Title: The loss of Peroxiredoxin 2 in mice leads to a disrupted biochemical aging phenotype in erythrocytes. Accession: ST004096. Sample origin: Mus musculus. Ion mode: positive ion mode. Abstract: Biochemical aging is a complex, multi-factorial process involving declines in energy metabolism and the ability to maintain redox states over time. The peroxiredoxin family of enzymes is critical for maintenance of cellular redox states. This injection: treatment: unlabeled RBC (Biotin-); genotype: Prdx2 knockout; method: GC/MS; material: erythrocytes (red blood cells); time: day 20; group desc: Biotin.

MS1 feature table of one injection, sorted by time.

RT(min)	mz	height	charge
9.84	333.0	8.2e4	-
9.85	128.2	1.6e5	-
9.85	100.1	1.6e5	-
9.85	145.1	1.3e5	-
9.85	218.1	1.2e5	1
9.85	116.0	1.0e5	-
9.85	229.2	9.7e4	-
9.85	115.0	9.4e4	-
9.85	204.2	8.9e4	-
9.85	129.1	8.3e4	-
9.85	127.1	7.1e4	-
9.85	132.0	7.1e4	-
9.85	227.3	6.9e4	-
9.85	56.2	6.8e4	-
9.85	66.2	6.6e4	-
9.85	59.2	6.5e4	-
9.85	251.6	6.2e4	-
9.85	146.5	2.3e5	-
9.85	148.1	1.7e5	-
9.85	131.2	1.6e5	-
9.85	126.1	1.6e5	-
9.85	203.3	1.4e5	-
9.85	133.2	1.4e5	-
9.85	154.1	1.3e5	-
9.85	139.3	1.1e5	-
9.85	114.1	1.0e5	-
9.85	140.2	9.3e4	-
9.85	244.2	9.3e4	-
9.85	145.8	9.2e4	-
9.85	130.1	8.1e4	-
9.85	301.3	7.9e4	1
9.85	228.2	7.8e4	-
9.85	144.2	7.6e4	-
9.85	190.8	6.6e4	-
9.85	72.0	1.9e5	-
9.86	57.2	8.7e4	-
9.87	299.2	8.6e4	-
9.87	191.1	8.6e4	-
9.90	221.1	9.2e4	1
9.90	188.1	7.2e4	-
9.91	299.2	7.7e4	-
9.92	72.1	6.6e4	-
9.92	206.3	7.1e4	-
9.93	146.6	1.3e5	-
9.95	66.2	6.3e4	-
9.98	76.2	6.9e4	-
9.98	190.8	8.3e4	-
9.98	281.0	8.0e4	1
9.98	312.2	9.9e4	1
9.98	295.2	8.0e4	1
9.99	206.7	2.2e5	-
9.99	194.3	1.1e5	-
9.99	75.3	1.1e5	-
10.02	281.2	1.5e5	-
10.03	315.2	3.0e5	1
10.03	359.2	9.0e4	1
10.03	329.3	6.6e4	-
10.03	127.0	2.1e5	-
10.03	191.3	2.0e5	-
10.03	89.1	2.0e5	-
10.03	358.2	1.8e5	-
10.03	116.1	1.7e5	-
10.03	174.0	1.7e5	-
10.03	298.2	1.6e5	-
10.03	86.1	1.5e5	-
10.03	223.2	1.2e5	-
10.03	328.1	1.1e5	-
10.03	214.5	1.1e5	-
10.03	222.1	1.1e5	-
10.03	134.1	1.0e5	-
10.03	205.2	1.0e5	-
10.03	57.1	1.0e5	-
10.03	459.0	9.9e4	1
10.03	143.1	9.9e4	-
10.03	238.2	9.1e4	-
10.03	196.2	9.0e4	-
10.03	209.2	8.9e4	-
10.03	240.1	8.2e4	-
10.03	119.0	8.2e4	-
10.03	169.0	7.8e4	-
10.03	285.1	7.7e4	-
10.03	66.1	7.6e4	-
10.03	341.1	7.6e4	-
10.03	135.2	7.5e4	-
10.03	159.3	7.5e4	-
10.03	195.2	7.4e4	-
10.03	150.1	7.2e4	-
10.03	60.2	7.2e4	-
10.03	175.1	6.7e4	-
10.03	87.1	6.5e4	-
10.04	215.3	3.0e5	-
10.04	302.1	2.9e5	-
10.04	203.2	2.7e5	-
10.04	58.1	2.3e5	-
10.04	99.2	2.0e5	-
10.04	91.1	2.0e5	1
10.04	117.0	1.9e5	-
10.04	210.2	1.8e5	-
10.04	102.2	1.7e5	-
10.04	77.1	1.6e5	-
